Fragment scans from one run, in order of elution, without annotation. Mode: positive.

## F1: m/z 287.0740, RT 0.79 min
masses = [114.0578, 124.0417, 129.0176, 142.0880, 152.0710, 154.0517, 156.0677, 158.0819, 168.0657, 170.0826, 180.0654, 182.0415, 184.0566, 186.0775, 196.0611, 200.0543, 201.0566, 214.0695, 216.0875, 226.0720, 227.0525, 228.0872, 244.1166, 254.1039, 260.1163, 272.1143];
heights = [14, 6, 6, 12, 10, 16, 15, 11, 23, 17, 10, 10, 7, 9, 15, 6, 9, 18, 12, 11, 7, 100, 9, 27, 15, 17];

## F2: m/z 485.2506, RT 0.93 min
masses = [132.0816, 144.0816, 146.0609, 147.0640, 159.0928, 170.0610, 188.0715, 189.0751, 190.0779, 205.0978, 206.1015];
heights = [2, 3, 16, 2, 4, 1, 100, 14, 1, 23, 3];

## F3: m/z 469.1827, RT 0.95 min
masses = [132.0816, 144.0816, 146.0609, 147.0635, 159.0923, 170.0599, 188.0717, 189.0749, 190.0762, 205.0980, 206.1012];
heights = [2, 4, 19, 2, 4, 2, 100, 14, 1, 23, 3];

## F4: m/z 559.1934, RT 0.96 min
masses = [132.0816, 144.0819, 146.0611, 147.0645, 159.0928, 163.0401, 188.0716, 189.0750, 190.0779, 205.0982, 206.1013];
heights = [1, 3, 11, 1, 4, 1, 100, 13, 1, 28, 4];

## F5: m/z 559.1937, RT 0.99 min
masses = [132.0823, 144.0820, 146.0607, 147.0624, 159.0927, 163.0398, 188.0717, 189.0750, 205.0980, 206.1015];
heights = [1, 2, 11, 1, 3, 1, 100, 14, 29, 3];

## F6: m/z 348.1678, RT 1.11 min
masses = [85.0309, 97.0302, 119.0496, 127.0384, 145.0506, 151.0764, 152.0817, 179.0493, 185.0433, 186.0498, 219.0216, 223.0169, 237.0273];
heights = [6, 5, 12, 3, 9, 100, 5, 3, 74, 5, 4, 5, 3];

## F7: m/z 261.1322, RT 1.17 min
masses = [89.0378, 117.0348, 129.0195, 134.0372, 135.0463, 145.0295, 149.0614, 177.0554, 261.1317];
heights = [4, 34, 3, 5, 2, 100, 18, 62, 19];

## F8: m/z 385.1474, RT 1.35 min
masses = [159.1146, 185.1349, 187.1520, 203.1456, 213.1234, 217.1000, 217.1191, 231.1367, 249.1489, 263.1139, 281.1230, 324.1673, 385.1469];
heights = [6, 12, 3, 3, 3, 3, 4, 11, 4, 3, 4, 3, 100];

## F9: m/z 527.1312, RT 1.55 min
masses = [119.0512, 143.0009, 147.0446, 148.0487, 203.0038, 239.0236, 257.0358, 271.0346, 273.0613, 274.0635, 275.0629, 307.0536, 315.0192, 325.0582, 331.0521, 333.0298, 349.0623, 351.0431, 359.0533, 362.1978, 367.0526, 377.0566, 385.0575, 395.0659, 396.0673, 413.0777, 414.0815, 431.0853, 489.0583, 507.0793];
heights = [13, 2, 100, 5, 2, 4, 7, 2, 7, 8, 3, 3, 4, 2, 5, 10, 3, 4, 2, 5, 3, 5, 2, 6, 2, 9, 4, 2, 2, 3];

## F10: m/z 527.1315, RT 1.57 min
masses = [91.0551, 119.0509, 147.0446, 148.0485, 149.0508, 203.0225, 239.0197, 257.0340, 273.0588, 274.0634, 275.0632, 307.0486, 325.0632, 331.0503, 333.0225, 333.0616, 349.0593, 351.0435, 359.0417, 362.1944, 377.0580, 395.0650, 396.0798, 413.0801, 491.0803, 507.0746];
heights = [2, 14, 100, 16, 3, 2, 3, 6, 10, 6, 5, 5, 3, 3, 4, 4, 3, 3, 3, 6, 5, 9, 3, 12, 2, 2];

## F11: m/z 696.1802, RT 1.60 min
masses = [119.0506, 147.0448, 148.0489, 169.0275, 197.0436, 215.0533, 339.1087, 340.1152, 343.0799, 361.0903, 362.0936, 363.1021, 413.0751];
heights = [1, 62, 6, 5, 4, 7, 7, 1, 5, 100, 11, 2, 3];

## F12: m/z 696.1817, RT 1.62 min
masses = [119.0493, 120.0466, 147.0450, 148.0488, 169.0271, 179.0315, 197.0431, 215.0535, 306.0990, 324.1068, 339.1072, 340.1100, 343.0792, 361.0907, 362.0933, 363.0967, 413.0744];
heights = [1, 1, 74, 8, 6, 1, 4, 9, 2, 1, 6, 1, 6, 100, 13, 1, 2];

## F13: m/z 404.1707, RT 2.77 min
masses = [114.0914, 123.0444, 147.0447, 148.0486, 151.0396, 153.0564, 163.0412, 177.0511, 179.0704, 193.0495, 193.0905, 203.0706, 205.0885, 215.0742, 221.0847, 234.1138, 246.1131, 252.1236, 253.1274, 254.1293, 264.1220, 285.0798, 386.1609, 404.1708];
heights = [11, 19, 19, 6, 9, 17, 8, 9, 7, 6, 6, 24, 7, 6, 10, 23, 9, 100, 17, 5, 6, 9, 11, 31];

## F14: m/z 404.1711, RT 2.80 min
masses = [114.0898, 123.0439, 147.0465, 148.0457, 149.0618, 151.0429, 153.0560, 163.0400, 165.0550, 177.0572, 179.0725, 193.0897, 203.0756, 221.0778, 234.1126, 252.1237, 253.1277, 264.1306, 285.0785, 303.0861, 317.1028, 386.1568, 404.1722];
heights = [8, 13, 28, 8, 5, 9, 13, 11, 16, 12, 6, 9, 6, 5, 23, 100, 21, 9, 10, 5, 5, 13, 31];

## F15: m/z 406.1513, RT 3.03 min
masses = [119.0497, 123.0449, 127.0346, 147.0461, 153.0564, 161.0581, 165.0552, 166.0594, 177.0571, 179.0703, 195.0646, 207.0665, 237.1264, 299.1001, 317.1023, 318.1082];
heights = [3, 17, 1, 17, 4, 3, 100, 12, 3, 2, 4, 14, 1, 1, 35, 8];

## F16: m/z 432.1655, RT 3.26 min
masses = [85.0302, 123.0446, 124.0474, 145.0302, 147.0450, 153.0532, 165.0557, 166.0582, 177.0560, 195.0675, 207.0677, 257.0720, 272.1292, 285.0820, 299.0907, 317.0599, 317.1020, 318.1067, 429.2054, 430.2119];
heights = [3, 19, 5, 4, 5, 5, 100, 12, 13, 3, 8, 3, 3, 3, 4, 4, 42, 10, 10, 4];

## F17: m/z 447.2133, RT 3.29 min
masses = [70.0655, 114.0917, 115.0948, 121.0298, 123.0269, 123.0455, 131.1185, 132.1216, 147.0436, 153.0573, 165.0556, 166.0590, 177.0562, 179.0755, 195.0669, 207.0260, 207.0675, 246.1127, 247.1193, 287.0538, 288.0607, 292.1187, 293.1227, 294.1353, 304.1230, 317.1039, 318.1076, 398.1605, 426.1600, 444.1663];
heights = [4, 37, 6, 5, 4, 17, 69, 9, 8, 5, 100, 10, 9, 5, 6, 4, 8, 33, 11, 9, 4, 71, 17, 8, 8, 53, 7, 5, 7, 8];

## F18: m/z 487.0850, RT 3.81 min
masses = [185.0433, 187.1177, 247.1338, 303.0511, 304.0518, 324.0245, 325.0316, 326.0329, 340.9938, 343.1144, 359.0102, 377.0189, 378.0221, 395.0294, 396.0336, 487.0840];
heights = [13, 4, 7, 38, 6, 41, 39, 7, 6, 3, 11, 57, 11, 68, 11, 100];

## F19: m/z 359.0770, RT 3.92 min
masses = [109.0318, 119.0498, 123.0462, 129.0702, 137.0612, 147.0452, 151.0404, 161.0236, 161.0630, 163.0741, 165.0578, 167.0599, 175.0810, 185.0733, 186.0707, 187.0763, 189.0907, 191.0708, 195.0298, 207.0299, 208.0345, 208.0989, 209.0336, 213.0676, 219.0271, 237.0430, 359.0787];
heights = [2, 3, 9, 3, 10, 10, 4, 3, 4, 3, 2, 4, 3, 9, 2, 3, 3, 2, 5, 100, 12, 3, 4, 11, 3, 5, 5];

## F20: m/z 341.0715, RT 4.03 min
masses = [117.0710, 121.0678, 122.0375, 131.0511, 137.0607, 143.0869, 149.0579, 151.0764, 161.0607, 163.0774, 171.0822, 175.0771, 177.0925, 195.1051, 221.1189, 224.0860, 233.0977, 235.0761, 237.0931, 251.0732, 253.0880, 263.0711, 265.0855, 266.0921, 267.0938, 279.1042, 280.1096, 281.0809, 281.1141, 282.0898, 293.1196, 296.1063, 297.1093, 299.1286, 311.1301, 312.1302];
heights = [4, 5, 4, 19, 81, 4, 5, 31, 8, 26, 4, 27, 100, 9, 4, 4, 5, 4, 9, 5, 5, 6, 34, 8, 4, 8, 44, 28, 9, 8, 5, 19, 8, 5, 19, 5];

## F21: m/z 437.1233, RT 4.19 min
masses = [92.0515, 119.0511, 120.0457, 121.0466, 123.0450, 135.1192, 138.0552, 147.0448, 148.0492, 159.1171, 161.1324, 163.0403, 165.0157, 165.0581, 180.0648, 191.0342, 192.0365, 207.0674, 231.0656, 237.1895, 243.0651, 244.0693, 249.0752, 264.0920, 285.0775, 303.0535, 317.0632, 395.1167, 396.1116, 434.1805, 434.2567, 435.2628];
heights = [5, 5, 100, 12, 10, 3, 7, 15, 3, 3, 5, 5, 3, 7, 3, 59, 6, 10, 3, 3, 14, 4, 3, 5, 10, 11, 10, 13, 5, 3, 4, 4];

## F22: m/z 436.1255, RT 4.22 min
masses = [95.0879, 97.0667, 105.0733, 109.0667, 109.1010, 119.0897, 120.0454, 121.0486, 121.1043, 123.1173, 133.1030, 138.0571, 145.1003, 147.0413, 147.1184, 159.1178, 161.1015, 161.1320, 162.1382, 163.1499, 173.1348, 189.1666, 191.0394, 191.1799, 201.1633, 217.1621, 219.1758, 237.1871, 238.1895, 273.0721, 283.0619, 287.0573, 288.0588, 303.0526, 313.0741];
heights = [5, 4, 3, 3, 5, 5, 100, 8, 5, 3, 4, 5, 8, 4, 3, 5, 4, 45, 8, 4, 3, 3, 4, 5, 16, 3, 37, 56, 11, 3, 3, 11, 4, 12, 3];

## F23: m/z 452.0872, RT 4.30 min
masses = [85.0295, 123.0451, 191.0350, 287.0563, 288.0581, 289.0605, 291.1605, 302.0444, 303.0523, 304.0532, 305.0572, 308.0324, 309.0427, 317.0678, 318.0723, 319.0723, 358.9931, 361.0269, 379.0375, 450.2430];
heights = [2, 2, 5, 100, 27, 3, 2, 5, 8, 7, 9, 2, 4, 47, 10, 2, 2, 6, 5, 23];

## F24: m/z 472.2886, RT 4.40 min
masses = [147.0456, 148.0493, 165.0559, 291.0850, 309.0974, 317.0710, 318.0742, 469.2021];
heights = [100, 16, 4, 13, 6, 6, 6, 7];

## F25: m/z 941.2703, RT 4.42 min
masses = [165.0588, 303.0880, 317.0676, 317.1022, 318.0692, 318.1097, 343.0825, 344.0840, 345.0843, 479.1530, 481.1188, 482.1211, 485.1145, 505.1343, 633.1603, 634.1643, 635.1682, 795.2116, 796.2184];
heights = [2, 1, 9, 8, 2, 1, 100, 18, 2, 1, 3, 1, 2, 2, 71, 27, 6, 6, 3];

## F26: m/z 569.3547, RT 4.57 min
masses = [109.1035, 137.0616, 139.1139, 147.0437, 149.1354, 153.0554, 167.0738, 181.0517, 193.0869, 211.0956, 253.0879, 261.2230, 279.2315, 280.2383, 281.1185, 283.0992, 297.2437, 299.1284, 309.1125, 313.1078, 313.1484, 314.1144, 327.1237, 328.1285, 331.1554, 341.1370, 342.1411, 343.1534, 353.2691, 359.1504, 360.1530, 361.1567, 371.1533, 371.2808, 372.2859, 389.2943];
heights = [4, 7, 3, 7, 3, 22, 8, 3, 8, 4, 6, 8, 29, 4, 5, 6, 4, 7, 8, 15, 4, 4, 39, 14, 7, 12, 5, 3, 5, 100, 34, 5, 5, 20, 5, 9];

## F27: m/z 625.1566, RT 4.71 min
masses = [147.0450, 317.0674, 331.9549, 351.9615, 393.9702, 413.9783, 415.9706, 455.9866, 475.9942, 477.9898, 540.0060, 541.0037, 558.0159, 622.0287, 623.0316];
heights = [5, 2, 1, 1, 3, 2, 2, 2, 3, 5, 13, 1, 4, 100, 20];

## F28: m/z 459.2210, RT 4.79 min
masses = [147.0446, 154.0513, 156.1028, 161.1314, 213.1485, 228.0879, 229.0912, 459.2218];
heights = [4, 8, 5, 4, 4, 13, 4, 100];

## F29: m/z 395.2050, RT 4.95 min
masses = [70.0667, 119.0874, 121.1015, 159.1201, 164.0726, 178.0908, 187.1432, 335.1853, 336.1879, 377.1955, 395.2042];
heights = [6, 5, 5, 6, 10, 11, 5, 17, 7, 6, 100];

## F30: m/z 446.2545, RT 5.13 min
masses = [93.0710, 95.0865, 107.0865, 136.0761, 138.0565, 138.0912, 152.0702, 154.0507, 154.0889, 155.0535, 155.0894, 161.1304, 163.1474, 166.0862, 180.0664, 185.1354, 192.0661, 210.0786, 228.0878, 229.0900, 230.0894, 266.1039, 267.1075, 270.2225, 271.2239, 284.1174, 287.0617, 296.1998, 303.0496, 314.2109, 315.2167, 360.2134, 418.2537, 428.2458, 429.2457, 446.2547];
heights = [2, 2, 3, 3, 3, 2, 2, 49, 3, 5, 2, 3, 3, 2, 6, 2, 2, 12, 100, 12, 2, 10, 2, 15, 3, 2, 2, 2, 1, 16, 5, 3, 2, 3, 2, 63];

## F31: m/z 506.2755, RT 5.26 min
masses = [138.0935, 154.0509, 155.0555, 159.1162, 180.0662, 187.1475, 192.0657, 210.0778, 215.1774, 228.0878, 229.0913, 230.0933, 273.1486, 303.0888, 506.2771];
heights = [1, 22, 2, 1, 1, 1, 2, 8, 2, 100, 12, 2, 2, 1, 28];

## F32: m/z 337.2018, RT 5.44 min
masses = [91.0557, 93.0721, 95.0866, 105.0714, 107.0860, 109.1021, 119.0859, 121.0654, 121.1015, 129.0711, 131.0866, 133.1019, 135.0824, 137.0972, 143.0860, 145.1020, 147.0820, 147.1181, 157.1016, 159.1176, 161.0959, 161.1335, 171.1181, 173.1349, 175.1126, 175.1494, 184.1251, 189.1646, 199.1490, 201.1276, 217.1590, 218.1628, 237.1863, 277.1802, 319.1888, 337.1992];
heights = [3, 3, 6, 10, 5, 4, 9, 3, 6, 3, 8, 14, 6, 7, 11, 7, 4, 10, 13, 7, 9, 7, 10, 4, 3, 3, 3, 10, 19, 3, 27, 3, 3, 14, 9, 100];

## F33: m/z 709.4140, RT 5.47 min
masses = [317.1735, 335.1841, 337.1994, 338.2029, 395.2052, 396.2087, 397.2109, 399.1697];
heights = [1, 2, 12, 2, 100, 22, 3, 1];

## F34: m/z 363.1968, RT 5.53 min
masses = [303.1772, 363.1967];
heights = [1, 100];

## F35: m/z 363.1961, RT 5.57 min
masses = [303.1720, 363.1966];
heights = [1, 100];

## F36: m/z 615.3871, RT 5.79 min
masses = [111.0449, 129.0548, 147.0453, 153.0551, 165.0564, 197.0440, 199.1469, 233.0828, 263.1656, 303.0880, 317.1714, 319.1917, 320.1929, 335.1126, 363.3113, 377.1956, 378.1953];
heights = [8, 4, 100, 12, 3, 4, 3, 3, 3, 3, 2, 26, 3, 14, 2, 29, 8];

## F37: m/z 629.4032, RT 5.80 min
masses = [147.0453, 151.0752, 197.0427, 199.1516, 272.2376, 274.2762, 317.1672, 319.1861, 333.1985, 377.1955, 378.1971, 379.1981, 446.3336];
heights = [6, 14, 6, 4, 16, 35, 4, 17, 4, 100, 23, 8, 6];

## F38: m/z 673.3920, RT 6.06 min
masses = [147.0451, 219.0190, 317.1743, 319.1894, 320.1903, 335.1496, 353.1608, 375.1726, 377.1947, 378.1986, 379.0333, 379.2024, 381.1601, 381.2607, 391.1419, 392.1392, 395.1718, 399.1678, 413.1840, 579.1911, 621.2026, 654.2695];
heights = [7, 1, 1, 11, 3, 1, 3, 2, 100, 24, 1, 3, 7, 6, 2, 1, 3, 5, 1, 2, 3, 1];

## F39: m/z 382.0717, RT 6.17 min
masses = [91.0548, 119.0500, 147.0453, 148.0475, 287.0560, 325.0046, 343.0148, 344.0168, 349.0208, 358.9880, 361.0241, 362.0298, 363.0296, 379.0325, 380.0372];
heights = [6, 25, 100, 11, 6, 8, 23, 4, 4, 3, 68, 17, 3, 81, 16];

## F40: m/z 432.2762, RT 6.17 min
masses = [138.0582, 138.0916, 147.0452, 147.1163, 154.0510, 155.0534, 164.0713, 180.0667, 187.1518, 210.0760, 211.0817, 228.0872, 229.0926, 230.0892, 287.0518, 372.2556, 376.9992, 432.2747];
heights = [2, 3, 9, 2, 50, 3, 3, 4, 2, 16, 3, 91, 14, 3, 2, 2, 2, 100];

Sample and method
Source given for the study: food metagenome
Mass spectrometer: maXis
Study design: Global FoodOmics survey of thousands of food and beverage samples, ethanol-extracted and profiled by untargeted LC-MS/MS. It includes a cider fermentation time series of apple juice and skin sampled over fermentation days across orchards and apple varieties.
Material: food
Method: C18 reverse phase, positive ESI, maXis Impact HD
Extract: ethanol-water
Dataset: GFOP - Food - Plate1-26;28
Tags: Food, Global FoodOmics, GFOP, Beverage
